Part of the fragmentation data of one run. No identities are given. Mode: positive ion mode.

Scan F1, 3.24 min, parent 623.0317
MZ: 287.9477 289.9418 331.9532 351.9595 353.9541 393.9698 395.9648 413.9772 415.9709 455.9870 457.9824 475.9945 477.9886 540.0053 541.0093 558.0170 623.0308
I(rel): 37 42 108 58 38 168 37 124 124 168 57 189 337 899 118 296 999

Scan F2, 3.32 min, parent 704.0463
MZ: 217.0792 368.9169 582.0258 602.0202 622.0265 644.0098 645.0158
I(rel): 49 45 51 112 93 999 147

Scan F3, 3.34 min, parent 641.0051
MZ: 202.1137 203.0099 513.0234 602.0217 603.0116 641.0012
I(rel): 140 140 129 999 172 282

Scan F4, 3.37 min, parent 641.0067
MZ: 193.0636 278.9854 537.9904 540.0129 582.0084 602.0248 603.0284 622.0374
I(rel): 101 99 95 142 122 999 365 98

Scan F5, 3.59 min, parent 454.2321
MZ: 115.0548 135.0812 170.0571 171.0550 172.0770 212.1277 232.9918 236.8960 265.1568 281.0030 312.1989 341.2301 454.2336
I(rel): 67 82 296 55 94 52 49 75 163 49 247 57 999

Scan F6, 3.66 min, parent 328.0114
MZ: 117.0598 130.0668 131.0716 143.0724 144.0800 145.0518 158.0845 159.0690 159.0864 169.0529 170.0586 184.0608 187.0596 195.9792 196.9817 197.9544 201.0829 207.9752 209.9861 211.9902 221.9928 223.9703 224.9740 225.9677 226.8974 226.9724 237.0043 238.9995 246.9896 248.9809 249.9615 264.9816 265.9806 266.9869 267.9766 268.9797
I(rel): 195 56 113 378 53 112 326 57 47 136 48 204 143 57 45 96 40 72 101 59 43 890 80 999 36 183 300 321 52 61 52 51 522 78 420 105

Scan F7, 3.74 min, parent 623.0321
MZ: 289.9424 291.9366 309.9479 331.9520 349.9628 351.9584 353.9554 373.9630 393.9703 413.9757 415.9709 455.9860 457.9819 475.9930 477.9896 478.9879 540.0052 541.0090 558.0157 623.0322
I(rel): 57 41 40 107 38 74 53 36 184 129 138 190 65 209 362 49 984 115 334 999

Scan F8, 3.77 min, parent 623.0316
MZ: 125.9912 287.9480 289.9438 290.9287 331.9536 333.9491 351.9594 353.9559 393.9704 413.9762 415.9724 455.9867 457.9820 475.9935 477.9896 478.9925 540.0057 541.0081 558.0167 623.0314
I(rel): 40 47 57 39 112 39 79 42 233 153 142 181 58 222 422 44 995 125 329 999

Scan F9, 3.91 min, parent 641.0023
MZ: 319.1048 456.0018 541.2206 582.0016 602.0206 637.9645 640.9984
I(rel): 110 101 101 148 999 136 259

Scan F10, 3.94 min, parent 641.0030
MZ: 204.9320 371.1290 401.3880 539.9918 602.0209 603.0281 603.2542
I(rel): 124 121 137 153 999 391 133

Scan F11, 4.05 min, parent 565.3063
MZ: 209.1340 213.1653 227.1796 235.1474 237.1704 251.1793 252.1825 269.1873 271.2047 279.2072 281.2179 287.1974 288.2031 293.2262 313.2078 323.2390 347.2740 359.2699 365.2765 377.2862 378.2855 383.2962 384.3029 395.2951 396.2975 413.3066 414.3101 431.3154 432.3197 433.3179 449.3289 450.3294 467.3355 471.3088 489.3174 490.3180
I(rel): 48 35 33 31 22 293 67 111 38 48 48 137 44 24 21 23 26 68 23 129 23 75 38 295 99 294 51 291 108 24 104 64 42 36 999 21

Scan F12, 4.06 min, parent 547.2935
MZ: 145.1015 159.1169 169.1006 171.1187 185.1326 197.1323 199.1463 209.1326 211.1480 213.1631 223.1484 225.1642 239.1781 251.1797 252.1821 253.1934 265.1956 269.1901 270.1931 279.2080 287.1998 305.2265 313.2173 347.2754 359.2739 365.2827 377.2834 378.2884 383.2913 395.2944 396.2973 413.3040 414.3093 431.3151 432.3183 449.3253
I(rel): 76 50 87 57 78 59 67 67 73 58 57 71 80 999 228 67 62 269 51 87 215 50 50 51 120 95 250 69 94 484 159 405 133 383 112 61

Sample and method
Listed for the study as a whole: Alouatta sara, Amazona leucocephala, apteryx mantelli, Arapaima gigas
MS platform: maXis
Method: Kinetex Polar C18, qTOF maXis, positive mode
Extract: methanol, 6x diluted
Dataset: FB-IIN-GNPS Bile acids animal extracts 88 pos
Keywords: bile acids, animal extract
